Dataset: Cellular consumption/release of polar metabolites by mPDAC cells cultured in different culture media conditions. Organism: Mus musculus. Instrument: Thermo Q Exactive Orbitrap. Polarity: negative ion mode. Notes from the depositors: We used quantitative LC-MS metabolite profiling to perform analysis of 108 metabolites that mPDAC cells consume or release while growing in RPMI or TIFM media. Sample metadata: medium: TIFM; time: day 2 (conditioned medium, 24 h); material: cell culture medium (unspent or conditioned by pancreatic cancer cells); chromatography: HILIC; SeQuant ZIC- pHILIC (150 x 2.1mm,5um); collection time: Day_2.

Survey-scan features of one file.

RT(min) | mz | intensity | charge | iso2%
1.99 | 90.031 | 9.1e4 | - | -
1.99 | 73.602 | 9.0e4 | - | -
1.99 | 173.091 | 8.9e4 | - | -
1.99 | 301.903 | 8.7e4 | - | -
1.99 | 133.056 | 8.6e4 | - | -
1.99 | 74.240 | 8.2e4 | - | -
1.99 | 85.205 | 8.1e4 | - | -
1.99 | 99.418 | 8.0e4 | - | -
1.99 | 81.197 | 7.4e4 | - | -
1.99 | 113.226 | 7.3e4 | - | -
2.01 | 271.289 | 2.1e5 | - | -
2.01 | 437.243 | 1.9e5 | - | -
2.01 | 327.236 | 1.7e5 | - | -
2.01 | 585.516 | 1.7e5 | - | -
2.01 | 463.893 | 1.4e5 | - | -
2.01 | 269.273 | 1.2e5 | - | -
2.01 | 250.851 | 1.2e5 | - | -
2.01 | 224.248 | 1.2e5 | - | -
2.01 | 167.022 | 1.1e5 | - | -
2.01 | 385.182 | 1.1e5 | - | -
2.01 | 307.161 | 8.7e4 | - | -
2.01 | 88.799 | 8.6e4 | - | -
2.01 | 74.843 | 8.6e4 | - | -
2.01 | 115.982 | 8.4e4 | - | -
2.01 | 104.413 | 8.3e4 | - | -
2.01 | 74.221 | 8.2e4 | - | -
2.01 | 146.693 | 8.1e4 | - | -
2.01 | 74.235 | 7.9e4 | - | -
2.01 | 74.232 | 7.0e4 | - | -
2.03 | 410.225 | 2.5e5 | - | -
2.03 | 255.197 | 2.3e5 | - | -
2.03 | 321.177 | 2.2e5 | - | -
2.03 | 294.277 | 1.6e5 | - | -
2.03 | 255.269 | 1.5e5 | - | -
2.03 | 159.432 | 1.4e5 | - | -
2.03 | 255.108 | 1.4e5 | - | -
2.03 | 701.448 | 1.2e5 | - | -
2.03 | 253.220 | 1.1e5 | - | -
2.03 | 296.293 | 1.1e5 | - | -
2.03 | 299.262 | 1.1e5 | - | -
2.03 | 115.602 | 9.2e4 | - | -
2.03 | 78.090 | 8.9e4 | - | -
2.03 | 74.225 | 8.5e4 | - | -
2.03 | 708.597 | 8.2e4 | - | -
2.03 | 85.030 | 7.4e4 | - | -
2.05 | 241.220 | 2.6e5 | - | -
2.05 | 423.961 | 2.5e5 | - | -
2.05 | 376.255 | 2.1e5 | - | -
2.05 | 301.241 | 1.4e5 | - | -
2.05 | 451.258 | 1.3e5 | - | -
2.05 | 269.215 | 1.3e5 | - | -
2.05 | 455.195 | 1.1e5 | - | -
2.05 | 105.001 | 1.1e5 | - | -
2.05 | 183.969 | 1.1e5 | - | -
2.05 | 184.704 | 1.0e5 | - | -
2.05 | 146.692 | 9.0e4 | - | -
2.06 | 212.981 | 2.0e5 | - | -
2.06 | 257.178 | 1.5e5 | - | -
2.06 | 279.235 | 1.4e5 | - | -
2.06 | 256.224 | 1.3e5 | - | -
2.06 | 96.010 | 1.3e5 | - | -
2.06 | 271.230 | 1.1e5 | - | -
2.06 | 350.359 | 1.1e5 | - | -
2.06 | 221.008 | 1.1e5 | - | -
2.06 | 390.289 | 1.0e5 | - | -
2.06 | 269.133 | 8.1e4 | - | -
2.08 | 229.056 | 2.0e5 | - | -
2.08 | 401.311 | 1.2e5 | - | -
2.08 | 245.086 | 1.1e5 | - | -
2.08 | 430.201 | 6.4e4 | - | -
2.10 | 168.991 | 1.8e5 | - | -
2.10 | 269.141 | 1.5e5 | - | -
2.12 | 499.359 | 1.5e5 | - | -
2.12 | 362.175 | 8.5e4 | - | -
2.12 | 256.742 | 5.8e4 | - | -
2.14 | 109.795 | 5.7e4 | - | -
2.14 | 97.990 | 4.0e4 | - | -
2.16 | 188.095 | 8.1e4 | - | -
2.16 | 194.990 | 6.1e4 | - | -
2.16 | 469.732 | 5.4e4 | - | -
2.16 | 294.398 | 5.4e4 | - | -
2.16 | 85.224 | 4.4e4 | - | -
2.16 | 85.221 | 4.1e4 | - | -
2.16 | 74.218 | 3.7e4 | - | -
2.18 | 255.276 | 1.2e5 | - | -
2.18 | 584.362 | 1.0e5 | - | -
2.18 | 332.908 | 7.7e4 | - | -
2.18 | 775.627 | 7.1e4 | - | -
2.18 | 763.530 | 5.9e4 | - | -
2.20 | 216.058 | 1.8e5 | - | -
2.20 | 291.199 | 1.1e5 | - | -
2.20 | 181.055 | 8.2e4 | - | -
2.20 | 253.147 | 6.7e4 | - | -
2.20 | 201.024 | 6.3e4 | - | -
2.20 | 501.375 | 6.1e4 | - | -
2.20 | 586.765 | 5.5e4 | - | -
2.20 | 604.402 | 5.2e4 | - | -
2.20 | 140.073 | 4.5e4 | - | -
2.20 | 780.666 | 3.8e4 | - | -
2.20 | 91.031 | 3.8e4 | - | -
2.20 | 73.602 | 3.4e4 | - | -
2.22 | 220.064 | 2.3e5 | - | -
2.22 | 708.598 | 5.5e4 | - | -
2.22 | 149.317 | 3.8e4 | - | -
2.24 | 249.034 | 2.4e5 | 1 | -
2.24 | 219.068 | 7.3e4 | - | -
2.24 | 383.301 | 3.8e4 | - | -
2.24 | 99.418 | 3.1e4 | - | -
2.26 | 556.331 | 1.5e5 | - | -
2.26 | 159.494 | 9.6e4 | - | -
2.26 | 255.273 | 6.5e4 | - | -
2.26 | 118.993 | 4.9e4 | - | -
2.26 | 782.682 | 3.5e4 | - | -
2.26 | 179.924 | 2.5e4 | - | -
2.28 | 499.297 | 1.2e5 | - | -
2.28 | 553.743 | 5.1e4 | - | -
2.28 | 292.194 | 3.2e4 | - | -
2.30 | 539.256 | 6.5e4 | - | -
2.30 | 173.120 | 4.5e4 | - | -
2.30 | 865.166 | 3.7e4 | - | -
2.30 | 797.736 | 3.4e4 | - | -
2.30 | 121.884 | 2.1e4 | - | -
2.32 | 221.084 | 4.7e4 | - | -
2.32 | 141.093 | 3.9e4 | - | -
2.32 | 199.002 | 3.6e4 | - | -
2.32 | 859.702 | 3.6e4 | - | -
2.32 | 155.109 | 2.9e4 | - | -
2.32 | 159.547 | 2.4e4 | - | -
2.32 | 271.322 | 2.4e4 | - | -
2.34 | 148.954 | 2.2e5 | - | -
2.34 | 78.920 | 4.1e4 | - | -
2.34 | 334.985 | 3.8e4 | - | -
2.34 | 239.062 | 2.7e4 | - | -
2.36 | 77.015 | 8.1e4 | - | -
2.36 | 156.068 | 6.1e4 | - | -
2.36 | 282.101 | 3.6e4 | - | -
2.36 | 421.303 | 3.0e4 | - | -
2.36 | 189.115 | 2.4e4 | - | -
2.36 | 185.120 | 2.1e4 | - | -
2.38 | 448.311 | 1.1e5 | 1 | -
2.38 | 242.178 | 8.7e4 | - | -
2.38 | 225.009 | 5.3e4 | - | -
2.38 | 238.110 | 4.5e4 | - | -
2.38 | 115.004 | 3.8e4 | - | -
2.38 | 88.005 | 2.9e4 | - | -
2.38 | 116.026 | 2.1e4 | - | -
2.40 | 343.216 | 4.4e4 | - | -
2.42 | 159.086 | 1.8e5 | - | -
2.42 | 565.255 | 3.2e4 | - | -
2.42 | 194.990 | 2.6e4 | - | -
2.44 | 129.093 | 1.6e5 | - | -
2.44 | 159.104 | 6.1e4 | - | -
2.46 | 211.099 | 3.6e4 | - | -
2.46 | 229.110 | 3.6e4 | - | -
2.46 | 164.979 | 3.1e4 | - | -
2.46 | 637.969 | 2.9e4 | - | -
2.46 | 243.126 | 2.1e4 | - | -
2.48 | 285.129 | 7.7e4 | - | -
2.48 | 129.051 | 6.8e4 | - | -
2.48 | 431.232 | 3.8e4 | - | -
2.48 | 171.104 | 3.5e4 | - | -
2.48 | 157.088 | 2.9e4 | - | -
2.48 | 260.131 | 2.4e4 | - | -
2.48 | 724.136 | 2.3e4 | - | -
2.50 | 149.062 | 1.1e5 | - | -
2.50 | 315.184 | 7.7e4 | 1 | -
2.50 | 185.029 | 7.5e4 | - | -
2.50 | 215.094 | 6.8e4 | - | -
2.50 | 154.089 | 6.1e4 | - | -
2.50 | 165.057 | 4.7e4 | - | -
2.50 | 190.147 | 4.3e4 | - | -
2.50 | 231.126 | 3.9e4 | - | -
2.50 | 199.099 | 3.8e4 | - | -
2.50 | 184.063 | 3.6e4 | - | -
2.50 | 192.947 | 3.4e4 | - | -
2.50 | 172.072 | 3.4e4 | - | -
2.50 | 175.099 | 3.4e4 | - | -
2.50 | 144.963 | 3.2e4 | - | -
2.50 | 201.115 | 3.1e4 | - | -
2.50 | 227.094 | 3.1e4 | - | -
2.50 | 372.159 | 2.9e4 | - | -
2.50 | 171.068 | 2.5e4 | - | -
2.50 | 77.684 | 2.5e4 | - | -
2.50 | 217.110 | 2.1e4 | - | -
2.50 | 103.016 | 2.0e4 | - | -
2.50 | 178.052 | 2.0e4 | - | -
2.52 | 115.077 | 1.6e5 | - | -
2.52 | 207.014 | 1.6e5 | 1 | -
2.52 | 411.093 | 4.6e4 | - | -
2.52 | 333.115 | 2.6e4 | - | -
2.54 | 202.110 | 3.8e4 | - | -
2.54 | 142.052 | 3.2e4 | - | -
2.54 | 159.496 | 3.0e4 | - | -
2.54 | 146.960 | 2.3e4 | - | -
2.54 | 137.988 | 2.2e4 | - | -
2.54 | 213.079 | 2.1e4 | - | -
2.56 | 261.136 | 4.2e4 | - | -
2.56 | 128.073 | 3.1e4 | - | -
2.56 | 226.020 | 3.1e4 | - | -
2.56 | 199.063 | 2.1e4 | - | -
